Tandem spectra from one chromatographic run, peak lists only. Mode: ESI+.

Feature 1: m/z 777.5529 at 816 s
strong (>30%): 133.0846 177.1110
medium (5-30%): 166.0908 173.1578 175.0966 210.1161 221.1356 232.1264 265.1713 299.0574 311.2970 355.0684 356.0670 359.0297 371.0963 372.0985 429.0933 775.5552

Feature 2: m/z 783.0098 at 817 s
strong (>30%): 177.1106 783.0013
medium (5-30%): 117.0905 133.0868 173.1553 188.1026 221.1358 283.1741 311.2974 313.3117 319.2039 331.1685 421.2379 780.0255 780.5258 781.0141 781.1796 781.5064

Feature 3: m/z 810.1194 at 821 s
strong (>30%): 115.1107 117.0942 173.1583 233.1820
medium (5-30%): 159.1325 174.1643 175.1213 185.1382 185.1584 214.1453 231.1807 231.2154 232.2118 289.2242 307.2357 371.2599 429.3113 810.1075

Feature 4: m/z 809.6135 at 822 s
strong (>30%): 115.1126 173.1533 231.1957 233.1736
medium (5-30%): 117.0921 174.1561 175.1312 185.1364 214.1602 232.1957 234.1809 289.2384 307.2495 347.2825 782.9984 805.5256 807.5781 809.6093

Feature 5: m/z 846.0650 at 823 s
strong (>30%): 133.0851 177.1131 199.1252 221.1356 313.3098 357.3354 377.2297 814.5655 838.0701 846.0587
medium (5-30%): 102.0677 117.0945 176.1009 239.1481 297.0851 333.1870 342.7837 353.2169

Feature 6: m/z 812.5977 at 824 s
strong (>30%): 115.1128 173.1538 214.1550 233.1733
medium (5-30%): 117.0905 157.1218 174.1552 175.1317 185.1344 193.1423 231.1926 232.1950 243.1736 289.2349 429.2823 809.5787 810.6215 812.5931

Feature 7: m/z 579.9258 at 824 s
strong (>30%): 115.1096 117.0900 157.1203 173.1534 174.1616 193.0845 231.1951 299.0986 337.1006 577.3830
medium (5-30%): 125.1293 140.0663 179.1049 179.1503 237.1413 283.2727 347.2759 578.3608

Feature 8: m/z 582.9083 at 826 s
strong (>30%): 117.0910 133.0839 141.1676 173.1509 188.1021 199.0962 221.1328 237.1089 254.1363 347.2784 371.2402 372.2351 377.2152 421.2340 445.3118 504.3382 558.9971 581.3046

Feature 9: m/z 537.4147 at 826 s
strong (>30%): 537.4083
medium (5-30%): 176.1260 255.1241 255.1553 282.2771
weak (<5%): 111.0823 137.1077 188.0405 213.0393 219.1345 239.0930 291.1223 324.2867 337.1053 421.3021 433.3058 479.2482 483.1213

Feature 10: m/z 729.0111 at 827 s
strong (>30%): 117.0903 233.1749 447.2876 505.3313 563.3624 613.3954 726.5632 727.4816
medium (5-30%): 175.1323 177.1176 186.1072 238.0780 252.1060 292.2053 332.2325 389.2599 429.2301 543.2795

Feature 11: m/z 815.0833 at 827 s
strong (>30%): 115.1106 117.0932 173.1546 214.1542 231.1937 812.5777
medium (5-30%): 174.1570 185.1304 232.2039 243.1698 272.1962 291.2217 307.2572 330.2326 347.2724 371.2364 430.2864 812.6243

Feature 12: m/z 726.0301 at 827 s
strong (>30%): 117.0935 175.1319 186.1221 215.1527 233.1759 291.2145 389.2491 447.2928 505.3335 563.3697 685.4227
medium (5-30%): 157.1174 177.1159 197.1122 255.1568 392.2110 448.2940 679.4492

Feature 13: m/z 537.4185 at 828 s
strong (>30%): 197.1108 251.1161 255.1552 279.1597 424.1311 501.3932 535.3830
medium (5-30%): 187.0945 209.0802 219.0608 249.1829 267.1133 283.0182 283.1313 323.1393 479.2217 499.3345 503.2344

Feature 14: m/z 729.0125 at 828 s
strong (>30%): 117.0911 175.1326 206.1374 255.1557 273.2038 313.1941 336.1405 371.2455 389.2496 447.2930 505.3413 563.3707 621.4058 622.4186 679.4590 726.1613 726.9904 727.4765

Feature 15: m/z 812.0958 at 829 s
strong (>30%): 115.1115 173.1537 214.1541 231.1944
medium (5-30%): 117.0922 159.1345 174.1569 175.1302 185.1336 233.1743 243.1772 249.2056 289.2351 347.2770 371.2414 429.2825 809.6118 812.0973

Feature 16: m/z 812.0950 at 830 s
strong (>30%): 173.1537 231.1955
medium (5-30%): 115.1110 117.0909 174.1559 175.1315 185.1331 214.1546 233.1725 243.1771 272.1975 289.2372 291.2153 307.2493 347.2750 429.2831 463.3570 812.0901

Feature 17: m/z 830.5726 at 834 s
strong (>30%): 830.5736
medium (5-30%): 166.1055 173.1533 197.0852 207.1322 239.0963 316.1592 323.2917 329.1624 352.1566 486.2820 764.5791 770.5279 770.5857 772.6177 826.5502 828.1460 828.1889

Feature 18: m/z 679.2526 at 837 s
strong (>30%): 337.1038 365.1327
medium (5-30%): 131.0710 183.1031 253.1107 308.8481 335.2091 366.1437 399.2199 495.2621 551.3250 552.3237 559.4864 608.3779 657.1283 676.9500 677.2952 677.4202

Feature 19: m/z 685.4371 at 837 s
strong (>30%): 685.4338
medium (5-30%): 121.0639 123.0420 179.0665 225.0468 237.1078 278.9893 338.1043 356.0894 387.2617 497.2642 511.1672 603.4037 625.4858 629.5475 682.2791 682.7165 683.2764

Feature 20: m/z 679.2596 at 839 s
strong (>30%): 337.1021 365.1332 366.1409
medium (5-30%): 165.0517 338.1109 381.1348 429.2807 495.2654 503.2926 551.3336 607.3878 617.7212 661.7459 663.4450 676.4762 676.5072 677.4296 677.5369

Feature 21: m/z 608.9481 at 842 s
strong (>30%): 106.9674 136.0296 158.9594 173.1509 202.1111 231.1991 243.1846 278.1015 293.1676 299.1657 337.1006 361.0180 365.1382 366.2252 490.3327 550.9901 603.3858 607.4472

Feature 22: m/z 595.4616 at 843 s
strong (>30%): 595.4561
medium (5-30%): 310.3110 311.3148 313.1986 337.1079 592.4297
weak (<5%): 121.0652 175.0474 196.1390 206.8958 216.9245 281.0788 283.2630 295.1123 365.1354 469.3204 593.4195 593.5302

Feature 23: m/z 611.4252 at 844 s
strong (>30%): 611.4214
weak (<5%): 117.0891 173.1539 196.0689 210.1142 216.9246 218.9218 226.9540 251.0287 295.1520 337.1052 353.1622 399.2445 427.2995 445.3085 479.2366 593.5244 609.3680

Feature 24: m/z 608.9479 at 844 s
strong (>30%): 158.9665 173.1490 173.1709 216.9175 218.9161 226.9484 231.1942 289.2394 295.1504 355.0676 365.1360 366.1386 391.1774 429.2824 489.3256 505.3438 588.3680 588.6949

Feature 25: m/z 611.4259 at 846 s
strong (>30%): 611.4221
weak (<5%): 112.1177 143.1058 144.0831 158.9626 173.1545 175.1385 191.1299 216.9257 226.9509 251.0315 307.2473 337.1042 365.1335 369.2702 429.2805 497.0363 608.3590

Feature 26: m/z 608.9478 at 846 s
strong (>30%): 101.0712 115.1147 173.1568 200.9522 216.9203 218.9234 231.1916 233.1764 251.0368 268.9591 279.0776 293.1126 313.1967 369.2643 377.2630 429.2782 606.3667 607.2741

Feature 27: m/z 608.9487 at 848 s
strong (>30%): 115.1107 173.1543 199.0809 216.9251 218.9214 226.9504 251.0384 268.9515 311.2196 337.1021 371.2411 505.3376 606.4415
medium (5-30%): 267.1333 344.8667 429.2791 470.8449 605.4352

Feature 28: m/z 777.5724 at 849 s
strong (>30%): 777.5688
weak (<5%): 216.9253 226.9521 773.5756 774.0933 775.5497

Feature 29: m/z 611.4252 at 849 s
strong (>30%): 611.4238
weak (<5%): 124.0813 158.9670 173.1518 175.0974 200.9543 205.0474 216.9194 218.9219 226.9520 231.1965 337.1082 445.3075 588.0433 588.3637 588.6981 608.5161 609.4250

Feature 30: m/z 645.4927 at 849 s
strong (>30%): 645.4899
weak (<5%): 133.0861 177.0889 213.0736 216.9175 311.2946 331.1775 333.1872 375.1980 377.2099 611.4246 611.9299 643.4727

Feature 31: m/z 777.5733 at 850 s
strong (>30%): 777.5687
weak (<5%): 158.9658 216.9220 226.9504 251.0358 773.5649 774.0655 774.5788 775.5750

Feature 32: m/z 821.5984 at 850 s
strong (>30%): 821.5944
weak (<5%): 158.9626 216.9214 226.9523 352.8929 354.8914 362.9267 410.8476 412.8505 420.8838 422.8857 661.7579 764.5646 765.5740 819.5562

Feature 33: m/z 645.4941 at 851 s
strong (>30%): 645.4904
weak (<5%): 111.1162 133.0850 144.0741 166.0948 175.0964 177.1138 216.9236 251.0318 333.1928 377.2146 479.2481 602.7010 611.4257 611.9257 612.4277 642.4166 643.4808

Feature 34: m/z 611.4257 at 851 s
strong (>30%): 611.4225
weak (<5%): 115.1129 158.9643 173.1499 200.9519 216.9229 226.9498 231.1952 299.3017 485.3594 584.4193 588.0350 588.3644 588.7031 589.0606 589.3613 608.7420 609.4223

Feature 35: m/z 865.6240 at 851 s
strong (>30%): 865.6229
weak (<5%): 158.9686 216.9212 226.9513 251.0338 294.9399 337.1053 420.8847 430.9073 617.3716 827.5284 844.6435

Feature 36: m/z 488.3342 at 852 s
strong (>30%): 488.3298
medium (5-30%): 158.9647 216.9224 226.9523
weak (<5%): 123.0398 148.0009 148.9372 150.0965 205.1503 217.1109 218.9234 239.0066 243.1243 333.1928 393.2085 441.3003 485.1500 486.3496

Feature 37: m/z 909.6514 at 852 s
strong (>30%): 909.6487
medium (5-30%): 226.9521 362.9250 430.9139
weak (<5%): 133.0848 158.9657 177.1081 227.9538 294.9359 431.9135 432.9142 498.8968 566.8864 702.8613 777.5787 905.6891 907.5876 907.6323

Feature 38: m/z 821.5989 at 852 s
strong (>30%): 821.5941
medium (5-30%): 226.9508
weak (<5%): 145.0849 158.9604 216.9253 218.9191 354.8979 362.9330 410.8520 430.9067 588.3726 588.6987 632.4042 661.7365 753.2202 764.5617 818.0325 819.5752

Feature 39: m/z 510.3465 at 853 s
strong (>30%): 510.3459
weak (<5%): 166.0906 177.1114 178.1123 199.0730 210.0171 373.2754 378.2172 419.2270 427.3190 463.2666 471.2935 481.2505 490.8176 508.6828

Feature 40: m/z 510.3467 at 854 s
strong (>30%): 510.3451
weak (<5%): 117.0890 133.0841 144.0740 161.0584 198.1895 226.9534 289.1514 329.2314 353.1522 373.1702 373.2626 421.2387 490.7889

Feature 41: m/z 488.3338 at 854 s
strong (>30%): 488.3315
medium (5-30%): 158.9686 216.9269 226.9504 444.3499 446.3467
weak (<5%): 214.9728 218.9225 283.9843 311.3705 337.1211 444.4488 445.2529 445.2821 445.3526 481.2610 485.3626 486.3542

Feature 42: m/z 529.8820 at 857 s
strong (>30%): 133.0861 144.0770 177.1141 221.1361 283.1769 289.1767 317.2123 333.1863 347.1637 377.2131 421.2466 481.2670 525.2837 526.2836
medium (5-30%): 131.0712 265.1634 463.2385 487.3246

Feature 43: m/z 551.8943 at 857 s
strong (>30%): 133.0887 144.0756 177.1124 199.1259 377.2178 525.2795 549.3314
medium (5-30%): 103.1197 155.0984 166.0871 188.1040 265.1661 283.1754 421.2401 431.2775 513.3613 526.2922 543.3834

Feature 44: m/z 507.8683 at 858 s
strong (>30%): 130.0536 133.0854 177.1113 284.1388 287.1636 325.2314 327.1901 333.1850 349.6922 366.1337 419.2258 465.2641 481.2590 505.2416 505.4435
medium (5-30%): 193.0804 215.0227 290.6869

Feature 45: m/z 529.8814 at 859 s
strong (>30%): 133.0853 177.1099
medium (5-30%): 141.1011 144.0771 188.1123 216.1018 221.1410 289.1555 308.2956 361.0637 377.2399 388.2040 443.2879 463.2889 499.3661 525.2844 526.2828 526.3170

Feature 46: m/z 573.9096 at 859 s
strong (>30%): 102.0701 126.1330 133.0869 155.0986 177.1131 202.1240 267.1176 283.1713 333.1885 341.3328 371.1603 419.2191 421.2335 481.2616 507.2796 557.3983 569.3102 570.3085

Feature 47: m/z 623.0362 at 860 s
strong (>30%): 477.9876 540.0041 558.0142 623.0300
medium (5-30%): 289.9381 329.9548 331.9517 351.9607 391.9778 393.9699 395.9617 413.9731 415.9726 455.9848 457.9815 475.9940 541.0148 559.0136

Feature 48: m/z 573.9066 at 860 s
strong (>30%): 133.0819 166.0892 177.1189 188.1031 331.1723 377.2151 569.3184
medium (5-30%): 144.0777 283.1725 301.0692 421.2477 439.2366 465.2672 465.8465 500.3704 525.3057 550.3392 571.3217

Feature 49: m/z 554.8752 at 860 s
strong (>30%): 554.8723
medium (5-30%): 140.0674 144.0780 177.1130
weak (<5%): 133.1009 188.1032 218.0979 222.1408 310.1676 333.1870 377.2104 437.2378 441.3160 481.2528 529.6715 551.8573 552.2650 553.3148

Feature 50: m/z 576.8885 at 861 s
strong (>30%): 576.8835
medium (5-30%): 177.1119 243.1201 421.2382 573.3724
weak (<5%): 144.0718 271.0789 283.1729 309.1867 377.2110 485.3436 513.3854 518.1529 539.7463 551.8607 573.6222 574.0262 574.3278

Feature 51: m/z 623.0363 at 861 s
strong (>30%): 540.0046 623.0294
medium (5-30%): 269.9312 290.9262 331.9497 351.9593 353.9562 373.9639 393.9709 413.9799 415.9679 455.9862 457.9816 475.9980 477.9888 541.0114 558.0148 620.4098

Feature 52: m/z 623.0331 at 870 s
strong (>30%): 540.0051 623.0329
medium (5-30%): 125.9942 331.9525 351.9565 393.9747 413.9755 415.9733 455.9911 457.9841 475.9923 477.9868 541.0051 558.0171
weak (<5%): 287.9463 289.9431 352.9439 353.9546

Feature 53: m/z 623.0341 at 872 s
strong (>30%): 477.9884 540.0068 558.0192 623.0320
medium (5-30%): 269.9369 289.9439 331.9556 351.9585 393.9734 413.9779 415.9700 455.9856 457.9915 475.9938 541.0136
weak (<5%): 311.9518 353.9536 478.9886

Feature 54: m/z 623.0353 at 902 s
strong (>30%): 477.9900 540.0078 623.0334
medium (5-30%): 269.9383 289.9433 290.9292 331.9532 351.9612 393.9702 413.9768 415.9726 455.9875 457.9798 475.9956 478.9931 541.0087 558.0179
weak (<5%): 287.9510

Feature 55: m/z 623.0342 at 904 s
strong (>30%): 477.9882 540.0059 623.0316
medium (5-30%): 269.9377 289.9447 291.9381 331.9549 351.9590 353.9557 393.9711 413.9769 415.9744 455.9865 457.9843 475.9941 478.9868 541.0058 558.0189

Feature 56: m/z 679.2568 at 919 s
strong (>30%): 365.1328
medium (5-30%): 152.0217 221.0200 245.0203 253.9611 261.9463 290.9576 337.0680 337.0985 338.1121 348.8556 366.1362 402.9537 409.8118 420.2604 519.7334 582.6690 622.0320

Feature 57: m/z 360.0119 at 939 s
strong (>30%): 105.0326 163.0760
medium (5-30%): 113.0596 149.0594 151.0230 199.0265 233.1217 243.0713 297.8463 303.8481 303.9311 307.9972 325.8631 331.2142 332.2191 337.8399 340.9485 348.0019

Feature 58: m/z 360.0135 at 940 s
strong (>30%): 105.0357 163.0744
medium (5-30%): 149.0574 285.9980 289.0899 297.9911 306.0081 317.3421 322.9921 328.9441 346.8796
weak (<5%): 187.1396 276.9873 290.0150 298.9323 311.0240 320.0055 337.9956

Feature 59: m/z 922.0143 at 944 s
strong (>30%): 922.0083
medium (5-30%): 622.0231 645.0244 646.5414 724.5435 821.6670 889.1257
weak (<5%): 608.6707 704.6246 807.2629

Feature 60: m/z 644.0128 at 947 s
strong (>30%): 644.0087
medium (5-30%): 149.0586 211.9053 239.9701 375.9099 389.9336 399.9872 472.2028 481.9545 488.7690 492.8285 519.9843 561.3533 569.9571 582.0276 583.7001 585.5784 602.0234

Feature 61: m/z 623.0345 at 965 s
strong (>30%): 477.9888 540.0055 558.0173 623.0308
medium (5-30%): 269.9370 289.9424 331.9533 333.9474 351.9596 393.9710 413.9780 415.9709 455.9859 457.9824 475.9936 478.9886 541.0067 559.0191

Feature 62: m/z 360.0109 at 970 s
strong (>30%): 105.0315 163.0764
medium (5-30%): 149.0581 162.0159 164.0774 245.9037 247.9354 257.9164 298.0059 307.9997 308.8907 328.9972
weak (<5%): 245.9472 261.1215 287.8462 298.8496 329.2960 336.8540

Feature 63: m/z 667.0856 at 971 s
strong (>30%): 622.0300
medium (5-30%): 540.0035 623.0322
weak (<5%): 206.9731 238.9467 288.9212 373.9554 393.9624 472.9418 477.9883 494.0102 497.6859 540.1786 558.0145 582.0189 611.8943 622.9087 624.0323

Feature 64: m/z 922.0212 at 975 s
strong (>30%): 337.1026 341.8736 556.8653 622.0361 644.0020 679.7141 696.7740 716.5449 716.7081
medium (5-30%): 158.9665 591.6343 623.7039 657.7045 748.7073 768.6597 773.9401 814.5397 884.7767

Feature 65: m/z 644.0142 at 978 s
strong (>30%): 644.0069
medium (5-30%): 190.9793 340.9406 365.1324 371.0808 457.9433 522.7455 582.0259 587.0353 602.0284 603.0140
weak (<5%): 406.8997 582.2305

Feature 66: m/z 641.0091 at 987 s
strong (>30%): 224.9636 387.6959 519.2029 538.1282 602.0222
medium (5-30%): 301.3084 302.2254 496.0048 517.9913 582.0298 582.4166

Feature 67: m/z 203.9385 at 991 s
strong (>30%): 203.9380
medium (5-30%): 136.0744 150.9111 160.9889 166.9519 167.9202 168.9255 177.9099 185.9310 186.0275 186.9351 194.9059
weak (<5%): 151.9134 152.9533 161.0915 179.0873

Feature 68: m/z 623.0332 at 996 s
strong (>30%): 477.9892 540.0062 558.0178 623.0323
medium (5-30%): 269.9358 289.9430 331.9529 333.9484 351.9588 393.9708 413.9788 415.9719 455.9861 457.9798 475.9944 541.0090
weak (<5%): 125.9916 287.9482

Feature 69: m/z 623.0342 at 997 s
strong (>30%): 477.9886 540.0062 623.0314
medium (5-30%): 289.9430 331.9546 351.9602 393.9705 413.9771 415.9732 455.9876 457.9841 475.9939 541.0094 558.0164
weak (<5%): 287.9491 290.9280 353.9552 373.9648

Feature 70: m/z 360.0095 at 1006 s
strong (>30%): 163.0763
medium (5-30%): 105.0331 106.0368 132.9642 149.0653 164.0786 215.0216 221.9093 224.9266 240.9553 243.0090 269.9380 279.8618 313.2015 328.1173 331.8126 339.9244
weak (<5%): 317.2181

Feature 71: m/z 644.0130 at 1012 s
strong (>30%): 644.0117
medium (5-30%): 329.1429 459.7830 602.0308
weak (<5%): 228.9733 313.9863 334.1588 443.1674 454.0195 541.7943 546.7551 553.2651 562.0024 586.7255 623.0663

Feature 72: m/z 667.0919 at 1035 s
strong (>30%): 622.0290
medium (5-30%): 540.0055 623.0283
weak (<5%): 335.8511 375.9528 393.9569 413.9902 415.9096 415.9609 455.9978 468.8114 476.7095 477.9844 484.2888 520.1704 541.0398 558.0160 621.8942

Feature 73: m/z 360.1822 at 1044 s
strong (>30%): 105.0359 163.0768
medium (5-30%): 105.0152 106.0349 150.0650 163.1119 164.0846 278.8193 278.9007 287.2831 315.8874 326.8350 337.3671

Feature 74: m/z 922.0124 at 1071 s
strong (>30%): 922.0136
medium (5-30%): 562.8503 622.0283 623.0338
weak (<5%): 252.8744 284.9897 546.0113 610.6971 637.8054 813.9020

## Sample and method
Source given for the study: Colostethus panamansis
Instrument: maXis
Medium: R2A broth
Extract: ethyl acetate
Setting: ventral skin
Data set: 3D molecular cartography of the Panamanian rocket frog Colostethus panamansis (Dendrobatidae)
